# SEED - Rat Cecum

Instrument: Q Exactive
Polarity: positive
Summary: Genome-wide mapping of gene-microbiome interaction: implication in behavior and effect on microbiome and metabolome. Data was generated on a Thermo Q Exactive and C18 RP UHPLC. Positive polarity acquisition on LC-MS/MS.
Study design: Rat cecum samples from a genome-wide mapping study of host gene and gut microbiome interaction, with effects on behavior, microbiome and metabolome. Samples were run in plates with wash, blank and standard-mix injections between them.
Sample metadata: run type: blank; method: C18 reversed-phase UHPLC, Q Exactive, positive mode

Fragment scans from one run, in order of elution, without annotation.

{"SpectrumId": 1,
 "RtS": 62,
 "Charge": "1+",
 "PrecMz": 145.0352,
 "ions": [[84.960, 117], [97.008, 81], [104.009, 49], [121.966, 105], [122.019, 999]]}

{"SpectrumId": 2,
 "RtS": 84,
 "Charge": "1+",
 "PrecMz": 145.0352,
 "ions": [[84.960, 110], [97.008, 61], [102.971, 22], [104.009, 21], [121.966, 107], [122.019, 999]]}

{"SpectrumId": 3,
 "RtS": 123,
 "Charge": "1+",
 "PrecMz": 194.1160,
 "ions": [[58.066, 184], [71.952, 115], [107.050, 12], [111.968, 85], [112.967, 12], [112.978, 43], [129.979, 44], [130.989, 53], [135.044, 574], [148.977, 12], [161.131, 12], [194.117, 999]]}

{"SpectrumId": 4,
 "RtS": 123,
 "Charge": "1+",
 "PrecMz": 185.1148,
 "ions": [[57.054, 59], [65.088, 65], [84.960, 488], [123.859, 76], [126.055, 102], [129.068, 78], [155.861, 79], [185.115, 999]]}

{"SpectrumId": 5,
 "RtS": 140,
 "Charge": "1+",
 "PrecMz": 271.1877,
 "ions": [[52.028, 11], [57.070, 12], [58.065, 14], [71.086, 13], [86.060, 22], [100.075, 57], [230.988, 12], [254.248, 450], [260.016, 13], [271.188, 999]]}

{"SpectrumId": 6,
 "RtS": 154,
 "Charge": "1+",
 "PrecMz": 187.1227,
 "ions": [[88.022, 266], [110.865, 23], [111.938, 25], [122.965, 161], [145.980, 36], [187.123, 999]]}

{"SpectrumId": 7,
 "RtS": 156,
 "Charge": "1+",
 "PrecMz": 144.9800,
 "ions": [[62.929, 191], [103.956, 130], [121.966, 999], [144.982, 34]]}

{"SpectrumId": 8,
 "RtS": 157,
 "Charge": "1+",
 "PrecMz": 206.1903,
 "ions": [[72.938, 87], [73.938, 20], [77.099, 17], [80.948, 24], [90.948, 16], [113.964, 678], [114.966, 298], [115.964, 594], [116.053, 36], [122.096, 21], [131.974, 263], [132.976, 107], [133.975, 192], [148.112, 26], [155.993, 35], [156.990, 20], [162.128, 187], [163.132, 44], [165.991, 29], [173.958, 19], [184.001, 94], [206.190, 999]]}

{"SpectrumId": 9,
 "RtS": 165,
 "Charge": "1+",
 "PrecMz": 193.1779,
 "ions": [[70.958, 56], [111.969, 124], [111.985, 71], [128.972, 48], [129.979, 62], [129.996, 48], [134.096, 82], [135.044, 61], [193.179, 999]]}

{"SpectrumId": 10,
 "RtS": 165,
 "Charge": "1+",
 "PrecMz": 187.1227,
 "ions": [[88.021, 33], [122.964, 22], [187.122, 999]]}

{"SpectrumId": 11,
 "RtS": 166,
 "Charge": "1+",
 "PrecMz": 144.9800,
 "ions": [[62.929, 174], [103.955, 126], [121.966, 999], [144.982, 39]]}

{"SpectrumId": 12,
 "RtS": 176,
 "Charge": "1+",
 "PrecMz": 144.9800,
 "ions": [[62.929, 196], [103.956, 126], [121.966, 999], [144.982, 34]]}

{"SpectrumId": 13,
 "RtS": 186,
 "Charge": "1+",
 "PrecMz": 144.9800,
 "ions": [[62.929, 189], [103.955, 124], [121.966, 999], [144.982, 32]]}

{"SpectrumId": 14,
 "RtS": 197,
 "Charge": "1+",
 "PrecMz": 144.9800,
 "ions": [[62.929, 220], [103.956, 134], [120.965, 24], [121.966, 999], [144.982, 30]]}

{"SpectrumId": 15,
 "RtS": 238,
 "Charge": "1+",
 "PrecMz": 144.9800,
 "ions": [[62.929, 203], [103.955, 132], [120.965, 29], [121.966, 999], [144.981, 23]]}

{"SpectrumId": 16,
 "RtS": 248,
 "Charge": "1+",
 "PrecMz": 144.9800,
 "ions": [[62.929, 221], [103.956, 149], [120.965, 97], [121.966, 999], [144.982, 39]]}

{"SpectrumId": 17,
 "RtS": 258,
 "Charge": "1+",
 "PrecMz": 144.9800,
 "ions": [[62.929, 145], [103.955, 115], [120.965, 65], [121.966, 999], [127.859, 22], [144.982, 30]]}

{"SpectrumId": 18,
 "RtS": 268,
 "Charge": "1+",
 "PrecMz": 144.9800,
 "ions": [[62.929, 179], [103.955, 138], [120.965, 29], [121.966, 999]]}

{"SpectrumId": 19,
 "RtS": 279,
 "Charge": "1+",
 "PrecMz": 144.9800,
 "ions": [[62.929, 186], [103.955, 121], [121.966, 999]]}

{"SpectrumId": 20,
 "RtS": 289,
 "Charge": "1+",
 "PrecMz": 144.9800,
 "ions": [[62.929, 171], [103.956, 118], [121.966, 999], [144.982, 40]]}

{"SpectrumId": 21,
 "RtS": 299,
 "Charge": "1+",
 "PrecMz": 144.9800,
 "ions": [[62.929, 197], [103.956, 134], [121.966, 999], [144.982, 39]]}

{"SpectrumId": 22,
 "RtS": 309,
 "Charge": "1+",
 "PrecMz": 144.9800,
 "ions": [[62.929, 200], [103.956, 148], [121.966, 999], [144.982, 36]]}

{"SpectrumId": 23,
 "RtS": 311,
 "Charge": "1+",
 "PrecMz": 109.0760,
 "ions": [[64.759, 12], [68.050, 26], [75.832, 13], [86.288, 11], [100.240, 11], [109.076, 999]]}

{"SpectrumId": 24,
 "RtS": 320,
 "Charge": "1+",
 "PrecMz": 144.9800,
 "ions": [[62.929, 221], [103.956, 136], [121.966, 999], [144.982, 34]]}

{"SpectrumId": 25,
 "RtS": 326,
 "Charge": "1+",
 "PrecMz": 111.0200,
 "ions": [[61.026, 356], [69.045, 696], [70.065, 999], [83.061, 428], [108.035, 462]]}

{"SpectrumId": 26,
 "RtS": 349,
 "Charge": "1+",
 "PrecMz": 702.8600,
 "ions": [[90.977, 599], [158.964, 687], [226.951, 999], [227.956, 25], [294.939, 21], [362.928, 105]]}

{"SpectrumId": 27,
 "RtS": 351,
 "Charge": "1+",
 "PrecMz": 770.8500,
 "ions": [[90.977, 528], [118.984, 27], [133.982, 22], [158.964, 698], [226.951, 999], [337.243, 25], [362.927, 117], [379.255, 24], [739.218, 26]]}

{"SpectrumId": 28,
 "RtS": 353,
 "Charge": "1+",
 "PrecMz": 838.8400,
 "ions": [[90.977, 502], [107.064, 32], [158.964, 525], [167.038, 38], [226.952, 999], [267.803, 36], [294.938, 44], [362.926, 222], [430.915, 45], [466.850, 44], [475.132, 38], [613.572, 49], [614.993, 40], [823.199, 39]]}

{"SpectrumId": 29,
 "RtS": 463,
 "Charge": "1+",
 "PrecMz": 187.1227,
 "ions": [[62.929, 26], [88.022, 174], [177.792, 27], [187.123, 999]]}

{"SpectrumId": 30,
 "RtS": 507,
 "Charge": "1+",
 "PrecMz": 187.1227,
 "ions": [[52.660, 21], [57.347, 23], [67.619, 29], [83.859, 26], [88.022, 197], [146.350, 27], [187.123, 999]]}

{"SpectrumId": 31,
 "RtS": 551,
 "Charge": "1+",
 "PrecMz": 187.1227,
 "ions": [[50.911, 25], [88.022, 229], [100.016, 32], [112.862, 37], [187.123, 999]]}

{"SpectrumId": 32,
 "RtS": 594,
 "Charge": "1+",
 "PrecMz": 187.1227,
 "ions": [[88.022, 127], [130.927, 29], [180.201, 29], [187.123, 999]]}

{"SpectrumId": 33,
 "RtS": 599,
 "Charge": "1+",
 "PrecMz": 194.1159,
 "ions": [[58.066, 158], [71.952, 88], [107.049, 16], [111.968, 41], [112.978, 18], [129.979, 12], [130.989, 40], [135.044, 495], [136.047, 35], [194.117, 999]]}

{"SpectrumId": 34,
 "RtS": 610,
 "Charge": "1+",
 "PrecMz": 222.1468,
 "ions": [[156.970, 102], [157.971, 76], [222.146, 999]]}

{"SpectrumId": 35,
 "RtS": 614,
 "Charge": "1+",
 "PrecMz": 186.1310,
 "ions": [[61.011, 257], [75.027, 229], [79.021, 379], [83.086, 185], [88.022, 999], [93.037, 234], [122.964, 712], [140.072, 173], [163.115, 458], [186.128, 898]]}

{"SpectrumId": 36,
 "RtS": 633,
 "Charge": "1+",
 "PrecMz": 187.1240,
 "ions": [[74.016, 27], [83.085, 33], [88.022, 220], [122.964, 187], [128.052, 32], [187.123, 999]]}

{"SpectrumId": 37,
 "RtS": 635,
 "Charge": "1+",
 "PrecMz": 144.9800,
 "ions": [[62.929, 210], [103.956, 137], [121.966, 999], [144.982, 34]]}

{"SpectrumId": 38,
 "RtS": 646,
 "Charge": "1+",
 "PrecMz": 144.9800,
 "ions": [[62.929, 198], [103.956, 131], [121.966, 999], [144.982, 39]]}

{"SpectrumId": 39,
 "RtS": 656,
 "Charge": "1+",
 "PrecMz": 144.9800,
 "ions": [[62.929, 176], [103.956, 121], [120.965, 23], [121.966, 999], [144.982, 37]]}

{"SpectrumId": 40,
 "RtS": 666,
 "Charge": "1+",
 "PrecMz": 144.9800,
 "ions": [[62.929, 196], [103.956, 116], [120.965, 23], [121.966, 999], [144.983, 42]]}

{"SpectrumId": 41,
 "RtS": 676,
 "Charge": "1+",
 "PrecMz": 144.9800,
 "ions": [[62.929, 193], [103.956, 112], [120.965, 39], [121.966, 999], [144.982, 34]]}

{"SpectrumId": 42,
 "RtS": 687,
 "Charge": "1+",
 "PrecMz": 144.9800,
 "ions": [[62.929, 161], [103.956, 132], [121.966, 999], [144.983, 51]]}

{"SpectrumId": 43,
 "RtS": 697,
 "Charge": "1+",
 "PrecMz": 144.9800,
 "ions": [[62.929, 186], [103.955, 137], [120.965, 25], [121.966, 999], [144.982, 56]]}

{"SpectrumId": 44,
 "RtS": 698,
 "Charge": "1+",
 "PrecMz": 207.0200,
 "ions": [[93.892, 24], [115.964, 999], [133.975, 285], [165.991, 51], [184.002, 123]]}

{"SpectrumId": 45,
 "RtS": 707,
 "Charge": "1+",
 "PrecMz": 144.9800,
 "ions": [[62.930, 197], [103.955, 115], [120.965, 46], [121.966, 999]]}

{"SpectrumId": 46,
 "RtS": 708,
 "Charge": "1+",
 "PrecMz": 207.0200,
 "ions": [[86.921, 35], [115.964, 999], [116.972, 42], [133.975, 309], [156.990, 50], [165.991, 45], [184.001, 179]]}

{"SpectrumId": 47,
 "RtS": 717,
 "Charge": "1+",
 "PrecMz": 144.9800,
 "ions": [[62.929, 182], [103.956, 131], [121.966, 999]]}

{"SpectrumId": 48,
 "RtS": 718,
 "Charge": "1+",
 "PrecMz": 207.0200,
 "ions": [[66.901, 37], [115.964, 999], [126.983, 33], [133.975, 204], [165.991, 43], [184.002, 165]]}
